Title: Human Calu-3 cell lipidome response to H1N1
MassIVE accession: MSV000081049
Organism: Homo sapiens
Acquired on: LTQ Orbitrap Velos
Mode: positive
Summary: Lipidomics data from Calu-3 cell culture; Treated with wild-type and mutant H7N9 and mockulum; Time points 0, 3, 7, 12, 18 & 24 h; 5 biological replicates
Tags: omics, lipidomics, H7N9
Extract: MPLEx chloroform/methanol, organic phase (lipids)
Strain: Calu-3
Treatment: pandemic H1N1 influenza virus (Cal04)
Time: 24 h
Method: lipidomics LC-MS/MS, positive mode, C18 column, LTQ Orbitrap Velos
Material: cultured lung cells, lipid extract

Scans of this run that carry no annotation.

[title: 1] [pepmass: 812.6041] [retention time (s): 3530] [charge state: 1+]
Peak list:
184.1153; 100%
208.1772; 15%
353.1082; 4%
460.3735; 4%
548.6200; 12%
550.4771; 11%
591.0880; 16%
627.7598; 11%
629.7034; 43%
667.8824; 5%
687.7753; 5%
725.5963; 15%
752.6359; 62%
753.7040; 72%
768.3026; 11%
794.6605; 21%

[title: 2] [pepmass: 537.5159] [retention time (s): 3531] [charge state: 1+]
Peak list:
95.0843; 40%
97.0998; 20%
99.1155; 17%
104.0361; 4%
109.0997; 31%
111.1148; 4%
113.1306; 10%
123.1150; 10%
137.1305; 7%
141.1607; 5%
151.1456; 4%
239.2336; 29%
257.2440; 13%
281.0461; 7%
282.0476; 6%
282.2744; 13%
297.2744; 24%
299.0576; 6%
299.3012; 7%
300.0548; 7%
371.4156; 5%
537.5168; 100%

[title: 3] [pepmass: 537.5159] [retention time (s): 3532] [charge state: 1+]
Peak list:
113.0629; 10%
123.1503; 7%
127.1302; 10%
141.1700; 23%
155.1431; 15%
169.1543; 19%
183.1597; 9%
225.2623; 43%
257.2250; 9%
281.3351; 100%
297.2695; 31%
523.5150; 7%
530.1355; 6%

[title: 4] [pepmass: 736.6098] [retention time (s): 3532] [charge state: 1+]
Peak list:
146.9795; 5%
184.0706; 100%
185.0741; 25%
186.0750; 10%
294.3113; 8%
295.3147; 9%

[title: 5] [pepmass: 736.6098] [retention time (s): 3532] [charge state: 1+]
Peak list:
184.1971; 24%
185.0396; 14%
296.3453; 9%
589.6886; 4%
590.5614; 80%
611.7006; 36%
612.6198; 100%

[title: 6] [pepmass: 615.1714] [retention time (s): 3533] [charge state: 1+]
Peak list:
149.0427; 77%
150.0415; 22%
151.0394; 51%
221.0811; 40%
222.0813; 32%
223.0776; 55%
224.0783; 24%
283.0442; 25%
285.0056; 24%
286.0056; 46%
287.0029; 100%
288.0026; 83%
289.0002; 41%
301.0553; 37%
302.0555; 43%
357.0629; 40%
358.0631; 76%
359.0611; 34%
360.0628; 24%
403.9766; 22%
404.9738; 23%
405.9757; 25%

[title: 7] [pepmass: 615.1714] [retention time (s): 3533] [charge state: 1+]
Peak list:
223.0553; 6%
283.0211; 5%
284.0114; 4%
355.1162; 8%
356.0627; 28%
357.0206; 63%
358.0606; 100%
359.0345; 54%
360.0379; 51%
373.1992; 4%
374.1306; 6%
375.1579; 4%
376.1405; 4%
582.2228; 13%
598.1152; 9%

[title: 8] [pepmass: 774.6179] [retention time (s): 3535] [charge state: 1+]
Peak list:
183.9902; 100%
184.9996; 28%
186.0191; 10%
633.6605; 6%
731.5680; 27%

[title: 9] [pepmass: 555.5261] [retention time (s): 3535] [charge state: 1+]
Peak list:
211.1081; 13%
313.3277; 17%
334.2848; 15%
467.2854; 8%
481.0840; 6%
499.0572; 7%
537.5929; 100%

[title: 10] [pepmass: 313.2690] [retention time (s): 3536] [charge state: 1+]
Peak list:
95.0844; 20%
97.1000; 6%
101.0584; 1%
103.0741; 3%
109.0998; 13%
111.1154; 2%
117.0895; 1%
123.1152; 7%
125.1307; 1%
131.1048; 1%
135.1148; 1%
137.1306; 3%
145.1205; 1%
151.1458; 1%
159.1364; 1%
173.1507; 1%
187.1662; 1%
221.2235; 1%
239.2333; 5%
257.2440; 16%
313.2694; 100%

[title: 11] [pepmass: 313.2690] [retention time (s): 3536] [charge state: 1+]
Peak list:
109.1345; 19%
111.1050; 5%
123.1021; 14%
125.1657; 5%
137.1533; 8%
151.1923; 10%
165.1228; 5%
221.2432; 10%
239.2641; 75%
257.2208; 100%

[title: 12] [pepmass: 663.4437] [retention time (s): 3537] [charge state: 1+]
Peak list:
439.1969; 13%
495.2590; 100%
551.3203; 72%
607.3818; 19%

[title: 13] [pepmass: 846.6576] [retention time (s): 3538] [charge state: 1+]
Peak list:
183.9864; 32%
464.4390; 5%
466.3850; 3%
475.3473; 4%
492.5296; 8%
552.4324; 4%
564.3196; 4%
565.0261; 5%
618.4498; 3%
654.6135; 4%
663.8617; 6%
786.7408; 24%
787.6919; 100%
828.7858; 6%

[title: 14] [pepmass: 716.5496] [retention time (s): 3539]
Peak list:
184.0707; 12%
339.2848; 100%
378.2717; 18%

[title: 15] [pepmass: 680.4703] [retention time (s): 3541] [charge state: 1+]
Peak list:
327.2783; 40%
460.3153; 100%
661.0878; 79%

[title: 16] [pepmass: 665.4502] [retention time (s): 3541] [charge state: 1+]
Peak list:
184.0694; 4%
440.1996; 10%
441.2014; 13%
495.2572; 15%
496.2620; 81%
497.2647; 100%
551.3199; 3%
552.3221; 34%
553.3259; 87%
608.3836; 6%
609.3889; 30%
665.4501; 6%

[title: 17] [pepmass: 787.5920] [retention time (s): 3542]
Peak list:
184.0518; 100%
185.0592; 43%
253.1895; 6%
321.2972; 13%
461.3071; 7%
506.5338; 6%
522.3431; 8%
603.0353; 8%
645.2161; 31%
663.6021; 15%
744.6699; 6%
765.9650; 17%
775.9581; 8%

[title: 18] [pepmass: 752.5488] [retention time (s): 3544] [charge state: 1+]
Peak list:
361.2974; 23%
364.2556; 4%
392.2936; 100%
734.5957; 13%

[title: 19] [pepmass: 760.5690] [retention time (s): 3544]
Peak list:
184.0558; 100%
185.1483; 10%
364.2993; 7%
461.3259; 9%
496.2822; 4%
504.1430; 9%
636.2157; 35%
636.8477; 7%

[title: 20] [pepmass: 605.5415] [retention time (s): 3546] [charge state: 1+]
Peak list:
93.0687; 11%
95.0843; 80%
97.0999; 41%
107.0841; 9%
109.0997; 57%
111.0792; 3%
111.1153; 25%
121.0995; 31%
123.1152; 27%
125.1306; 5%
135.1149; 32%
137.1305; 12%
149.1302; 15%
151.1458; 7%
153.1251; 5%
163.1459; 6%
165.1613; 6%
247.2384; 12%
249.2537; 3%
265.2487; 28%
267.2641; 9%
605.5414; 100%

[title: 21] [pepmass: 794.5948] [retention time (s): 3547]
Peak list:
146.9796; 11%
184.0705; 100%
589.5463; 14%
611.5284; 9%
735.5187; 40%
794.5912; 11%

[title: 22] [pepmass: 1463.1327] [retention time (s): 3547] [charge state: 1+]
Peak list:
577.3831; 6%
606.8931; 4%
607.7314; 11%
692.6610; 8%
706.5126; 3%
718.5157; 51%
719.6107; 5%
720.7671; 59%
732.7404; 6%
734.6123; 10%
744.6255; 30%
746.6152; 100%
747.5320; 10%
758.6090; 13%
760.6998; 15%
772.8166; 5%
786.8057; 4%
901.8009; 8%
903.7338; 6%
927.5897; 4%
929.8645; 5%
1405.1882; 8%

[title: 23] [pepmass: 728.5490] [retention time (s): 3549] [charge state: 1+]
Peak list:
95.0843; 7%
97.0999; 3%
109.0998; 5%
121.0995; 4%
294.3116; 8%
337.2691; 100%
339.2844; 30%
364.2562; 6%
365.3000; 23%
390.2715; 4%
392.2869; 17%

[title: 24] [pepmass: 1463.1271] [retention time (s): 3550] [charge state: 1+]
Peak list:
640.8237; 24%
691.7435; 32%
692.6835; 15%
706.6479; 18%
716.6049; 42%
718.5387; 63%
719.5884; 76%
730.4367; 12%
732.5673; 17%
742.3936; 15%
744.6726; 18%
745.8348; 23%
746.7045; 67%
747.6964; 100%
760.6836; 16%
770.8486; 12%
773.3502; 61%
784.9395; 21%
929.7638; 17%
943.8921; 19%
945.7775; 15%
1105.9203; 26%

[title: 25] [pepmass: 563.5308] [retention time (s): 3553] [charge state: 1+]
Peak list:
95.0843; 25%
97.0999; 100%
109.0997; 16%
111.1153; 42%
121.0997; 4%
123.1153; 10%
125.1307; 9%
135.1149; 6%
137.1300; 4%
149.1296; 3%
151.1459; 3%
239.2333; 3%
297.2746; 4%
563.5332; 10%

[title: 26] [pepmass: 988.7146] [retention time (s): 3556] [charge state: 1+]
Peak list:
520.7617; 54%
604.3777; 38%
837.8633; 44%
928.7804; 100%

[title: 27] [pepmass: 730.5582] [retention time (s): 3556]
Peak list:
95.0841; 4%
97.0999; 4%
184.0703; 100%
337.2684; 24%
338.2727; 34%
339.2759; 21%
340.2883; 14%
341.2888; 7%
365.2990; 5%
366.3026; 16%
367.3065; 10%
393.2916; 7%
394.2926; 6%
589.5456; 26%

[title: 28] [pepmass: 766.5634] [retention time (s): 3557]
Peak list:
264.3068; 55%
345.2195; 7%
378.3080; 9%
422.3208; 6%
482.2044; 11%
483.4605; 9%
499.5999; 10%
501.2573; 11%
584.7758; 7%
586.6846; 80%
588.7256; 17%
602.7548; 16%
604.5881; 100%
611.5705; 11%
628.8369; 8%
643.6121; 7%
665.0977; 11%
668.6541; 16%
707.6157; 34%
723.6261; 24%
731.5200; 16%
750.1963; 18%

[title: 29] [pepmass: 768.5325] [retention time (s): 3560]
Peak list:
605.7090; 10%
627.5513; 30%
709.5364; 77%
725.6145; 100%

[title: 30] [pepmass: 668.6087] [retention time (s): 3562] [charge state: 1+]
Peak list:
283.2590; 97%
311.2899; 100%
668.6093; 26%

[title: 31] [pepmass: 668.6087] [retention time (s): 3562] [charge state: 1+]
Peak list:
283.2798; 100%
329.2787; 3%
345.1558; 4%
374.2697; 11%
489.5092; 4%
575.0886; 3%
624.5966; 12%
650.6582; 60%

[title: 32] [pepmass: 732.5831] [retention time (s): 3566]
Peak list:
184.0154; 100%
341.0569; 26%
420.1074; 32%
526.4567; 10%
587.5859; 18%
609.5644; 83%
714.8802; 37%
716.2120; 23%
720.1537; 17%
725.3210; 32%

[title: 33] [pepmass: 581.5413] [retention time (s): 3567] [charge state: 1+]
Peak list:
254.0243; 9%
281.2517; 9%
313.0359; 5%
393.0090; 11%
470.4543; 7%
525.3241; 100%
526.2365; 60%
528.0063; 4%
539.2948; 9%
557.1505; 7%
563.5222; 68%
564.8033; 6%
579.5920; 15%

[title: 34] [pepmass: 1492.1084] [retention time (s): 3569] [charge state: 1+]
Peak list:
605.5657; 20%
718.6984; 4%
719.5731; 3%
720.5901; 36%
734.7031; 7%
744.6824; 8%
746.5270; 100%
747.2452; 3%
748.1054; 3%
758.7315; 5%
760.6901; 13%
772.5977; 39%
773.6616; 5%
786.6797; 6%
929.7594; 4%
955.7683; 4%

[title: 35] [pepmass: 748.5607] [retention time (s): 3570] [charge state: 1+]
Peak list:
184.0107; 61%
185.1082; 13%
186.0634; 3%
605.6608; 9%
606.6161; 15%
607.6033; 100%

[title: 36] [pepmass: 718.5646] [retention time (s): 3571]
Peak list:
184.0330; 100%
380.3730; 4%
507.3669; 4%
577.6096; 4%
660.7036; 6%
699.8268; 4%
700.6249; 4%

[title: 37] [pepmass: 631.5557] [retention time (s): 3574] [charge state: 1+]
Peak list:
93.0688; 29%
95.0844; 100%
97.0636; 4%
97.1000; 55%
107.0842; 23%
109.0998; 62%
111.0790; 5%
111.1154; 23%
121.0996; 60%
123.1153; 27%
135.1150; 51%
137.1306; 8%
149.1304; 21%
151.1462; 6%
153.1251; 5%
163.1461; 9%
165.1616; 5%
247.2385; 6%
265.2495; 8%
275.2693; 5%
293.2796; 6%
631.5569; 9%

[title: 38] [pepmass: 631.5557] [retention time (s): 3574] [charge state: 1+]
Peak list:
135.0079; 7%
149.0401; 7%
151.0643; 4%
163.1873; 5%
165.1517; 4%
193.1561; 3%
237.2085; 4%
247.1980; 18%
265.1939; 78%
275.2551; 18%
293.2541; 100%
321.2468; 19%
331.2560; 5%
349.3122; 49%
377.3470; 3%
539.5981; 5%
557.6163; 37%
575.6064; 6%
613.6382; 3%

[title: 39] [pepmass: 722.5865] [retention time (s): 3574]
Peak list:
184.0681; 100%
185.0083; 24%
186.1323; 11%
299.1750; 6%
346.0253; 9%
353.1193; 11%
385.1368; 30%
575.5303; 20%
577.4133; 12%
598.5927; 78%
599.7504; 15%
624.6099; 28%
625.4736; 17%
635.4711; 8%
637.5674; 5%
670.9811; 7%
693.7902; 12%

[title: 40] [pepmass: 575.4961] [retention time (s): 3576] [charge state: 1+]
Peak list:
93.0687; 17%
95.0843; 100%
97.0636; 7%
97.0999; 31%
107.0842; 17%
109.0997; 63%
111.1154; 11%
121.0995; 40%
123.1152; 36%
133.0993; 8%
135.1149; 35%
137.1305; 19%
149.1303; 22%
151.1461; 9%
163.1459; 11%
175.1455; 7%
219.2074; 6%
239.2334; 9%
245.2230; 8%
262.2490; 8%
263.2332; 26%
575.4945; 69%

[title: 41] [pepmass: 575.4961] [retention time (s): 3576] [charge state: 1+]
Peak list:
128.0105; 9%
139.1213; 10%
145.1677; 7%
148.9346; 8%
163.1980; 22%
165.1560; 11%
167.1485; 8%
175.1815; 29%
237.2542; 12%
239.3002; 53%
245.2458; 24%
263.2066; 100%
265.2976; 32%
273.2610; 10%
301.3026; 9%
313.1281; 64%
319.3459; 87%
336.2122; 13%
421.5040; 7%
515.5488; 8%
519.6515; 13%
557.7197; 12%

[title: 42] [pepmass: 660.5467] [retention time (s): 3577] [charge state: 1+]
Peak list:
137.1656; 19%
163.0936; 26%
192.9526; 18%
208.2629; 24%
219.1787; 29%
249.1570; 22%
277.0952; 34%
291.2799; 21%
301.1694; 23%
321.3585; 54%
348.3574; 30%
350.4214; 36%
377.4168; 100%
378.4615; 57%
438.4276; 31%
456.2050; 18%
510.5183; 22%
586.6520; 83%
630.7786; 49%
640.7117; 35%
642.7652; 53%
658.2939; 34%

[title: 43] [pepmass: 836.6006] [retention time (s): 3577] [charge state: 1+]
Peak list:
95.0843; 7%
97.0999; 4%
109.0997; 5%
121.0995; 4%
124.9980; 3%
135.1149; 4%
146.9796; 100%
184.0706; 41%
293.2795; 3%
467.2460; 5%
631.5563; 19%
653.5371; 14%

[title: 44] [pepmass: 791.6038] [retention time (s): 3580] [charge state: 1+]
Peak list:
184.0704; 100%
185.0742; 31%
186.0747; 24%

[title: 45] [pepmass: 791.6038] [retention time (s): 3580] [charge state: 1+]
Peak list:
184.1208; 100%
185.1246; 45%
186.1142; 30%
187.1190; 9%
344.2638; 4%
505.4915; 3%
506.4665; 3%
563.7030; 3%
606.7034; 35%
611.7584; 15%
650.8168; 13%

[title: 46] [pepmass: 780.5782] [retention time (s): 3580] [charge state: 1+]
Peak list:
93.0687; 8%
95.0843; 11%
109.0997; 7%
119.0841; 5%
121.0995; 9%
123.1153; 5%
135.1149; 6%
146.9796; 100%
184.0706; 44%
293.2798; 19%
294.3112; 5%
295.3153; 6%
387.2850; 15%
388.2878; 27%
389.2911; 17%
390.2669; 4%
391.3151; 27%
393.2883; 6%
575.5380; 12%
597.5221; 8%
639.5704; 5%
721.5041; 52%

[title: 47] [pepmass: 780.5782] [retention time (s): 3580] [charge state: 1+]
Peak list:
313.1197; 49%
323.2131; 12%
437.8287; 15%
580.9933; 13%
588.6916; 43%
593.1871; 30%
597.5809; 14%
600.6012; 21%
627.9200; 11%
650.7285; 6%
656.5417; 26%
721.7684; 100%
727.4933; 23%
762.5795; 46%

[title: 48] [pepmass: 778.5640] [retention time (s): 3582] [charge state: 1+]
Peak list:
91.0531; 7%
93.0687; 7%
95.0843; 6%
105.0686; 4%
107.0842; 5%
119.0839; 7%
121.0994; 5%
131.0837; 4%
133.0991; 5%
145.0990; 4%
147.1143; 3%
184.0699; 5%
294.3113; 17%
387.2841; 100%
392.2869; 23%

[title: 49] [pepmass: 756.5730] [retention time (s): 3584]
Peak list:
95.0845; 6%
109.0998; 4%
146.9797; 22%
184.0707; 100%
294.3125; 3%
295.3141; 5%
363.2845; 51%
364.2879; 87%
365.2907; 51%
366.3023; 6%
367.3055; 4%
391.3151; 16%
392.3190; 31%
393.3215; 23%
394.2931; 7%
551.5336; 25%
573.5258; 6%
615.5616; 11%
697.5052; 69%
756.5800; 19%

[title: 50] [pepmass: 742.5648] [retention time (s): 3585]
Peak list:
146.9797; 4%
184.0706; 44%
325.2693; 4%
337.2695; 6%
339.2846; 100%
353.3003; 62%
365.2999; 4%
367.3155; 7%
390.2716; 11%
404.2867; 19%
537.5163; 5%
601.5063; 5%
683.4884; 16%
742.5615; 5%

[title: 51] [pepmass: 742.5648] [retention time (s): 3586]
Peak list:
184.0437; 37%
285.9603; 5%
348.3479; 4%
448.1863; 17%
460.1811; 7%
475.4049; 18%
477.7097; 15%
486.8378; 4%
683.7128; 100%
684.6125; 25%
712.5344; 5%
725.3019; 22%
733.3154; 6%

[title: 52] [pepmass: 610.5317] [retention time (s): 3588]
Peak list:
149.0427; 21%
167.0532; 4%
221.0810; 36%
239.0914; 14%
266.9962; 5%
281.0469; 18%
283.2589; 14%
285.0056; 41%
299.0573; 23%
344.9715; 7%
355.0650; 100%
400.9784; 15%
415.0309; 11%
418.9893; 7%

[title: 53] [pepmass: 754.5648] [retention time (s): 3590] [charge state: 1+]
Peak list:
93.0686; 5%
95.0843; 11%
107.0841; 5%
109.0998; 6%
121.0995; 5%
135.1148; 4%
266.2804; 3%
294.3114; 8%
363.2842; 100%
364.2560; 8%
365.3004; 5%
391.3151; 47%
392.2869; 19%

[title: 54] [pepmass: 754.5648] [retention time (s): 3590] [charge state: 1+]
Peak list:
310.0812; 15%
336.3600; 36%
362.6669; 11%
363.4022; 25%
388.2911; 26%
391.4390; 100%
392.2383; 72%
394.4254; 28%
491.3461; 56%
579.2310; 25%
587.1913; 26%
590.5961; 93%
601.3191; 60%
637.5327; 13%
694.4003; 32%
709.5323; 41%
710.7117; 59%
711.5474; 86%
735.5771; 38%
736.5260; 19%

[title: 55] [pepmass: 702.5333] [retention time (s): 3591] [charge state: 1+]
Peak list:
339.2918; 27%
364.2767; 100%
390.3274; 3%
392.3955; 4%
684.6085; 16%

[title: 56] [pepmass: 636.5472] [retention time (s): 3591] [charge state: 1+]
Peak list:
225.1412; 24%
225.9463; 11%
266.1179; 15%
283.2490; 31%
310.3086; 12%
364.8860; 6%
384.2889; 17%
406.2550; 18%
412.0034; 23%
483.3555; 25%
502.3267; 8%
524.4189; 52%
540.2704; 86%
580.3542; 100%
616.4269; 50%
618.6173; 76%

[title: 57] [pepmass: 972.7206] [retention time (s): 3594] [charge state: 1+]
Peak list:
117.9304; 4%
148.0426; 4%
184.0703; 35%
220.9902; 4%
250.2490; 15%
251.2520; 16%
262.2489; 100%
263.2523; 71%
264.2653; 25%
265.2714; 5%
280.2595; 9%
283.0152; 17%
284.2028; 4%
481.8033; 4%
534.4786; 4%
569.5490; 5%
629.5974; 9%
630.6004; 19%
632.6147; 13%
647.7139; 4%
648.6201; 6%
947.6064; 4%

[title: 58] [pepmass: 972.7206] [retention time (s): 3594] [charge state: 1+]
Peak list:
412.3491; 5%
618.8080; 10%
628.6136; 18%
629.8076; 37%
630.6881; 82%
631.6316; 10%
632.6322; 10%
646.5757; 41%
647.5869; 55%
648.7567; 100%
649.4894; 5%
688.5017; 4%
762.5566; 6%
789.6528; 15%
808.7909; 9%
809.7710; 29%
810.8090; 45%
839.2327; 6%
847.1456; 4%
901.7332; 5%
954.4866; 11%
955.4287; 7%

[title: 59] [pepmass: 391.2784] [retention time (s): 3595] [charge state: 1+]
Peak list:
91.0531; 7%
93.0687; 21%
95.0843; 24%
105.0685; 6%
107.0841; 12%
109.0998; 11%
119.0838; 4%
121.0994; 13%
123.1154; 4%
131.0838; 5%
133.0990; 4%
135.1149; 7%
145.0991; 4%
149.0212; 100%
292.2958; 18%
293.2992; 24%

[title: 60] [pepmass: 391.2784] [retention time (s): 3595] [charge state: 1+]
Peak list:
109.0999; 16%
119.1149; 10%
123.1005; 36%
133.0438; 10%
135.0862; 25%
141.0380; 11%
145.1245; 23%
147.0984; 25%
159.0598; 17%
163.1101; 25%
173.0975; 40%
179.1313; 14%
187.0456; 18%
187.7773; 9%
217.2629; 17%
233.1733; 12%
293.2557; 42%
299.3010; 100%
301.3235; 9%
317.2868; 51%
335.3116; 13%
373.3716; 51%

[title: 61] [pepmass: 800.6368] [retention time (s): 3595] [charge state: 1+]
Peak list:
184.0227; 74%
185.0364; 11%
186.1102; 6%
414.3538; 7%
415.2874; 5%
507.3722; 9%
637.7107; 4%
659.6591; 16%
677.5734; 8%
702.7003; 7%
741.5779; 7%
757.6064; 100%

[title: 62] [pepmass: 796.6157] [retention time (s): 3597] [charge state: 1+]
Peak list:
183.9976; 100%
528.3888; 4%
655.5787; 63%
737.5674; 19%

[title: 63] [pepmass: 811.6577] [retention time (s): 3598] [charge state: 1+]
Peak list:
184.0123; 44%
454.3443; 3%
487.4424; 5%
530.5112; 6%
599.8232; 5%
605.3895; 6%
627.5565; 9%
629.6093; 14%
650.6566; 6%
715.8633; 3%
750.9526; 3%
751.6735; 4%
752.6263; 21%
753.6022; 100%
754.7704; 8%
755.8870; 6%
769.3987; 4%
794.8534; 7%
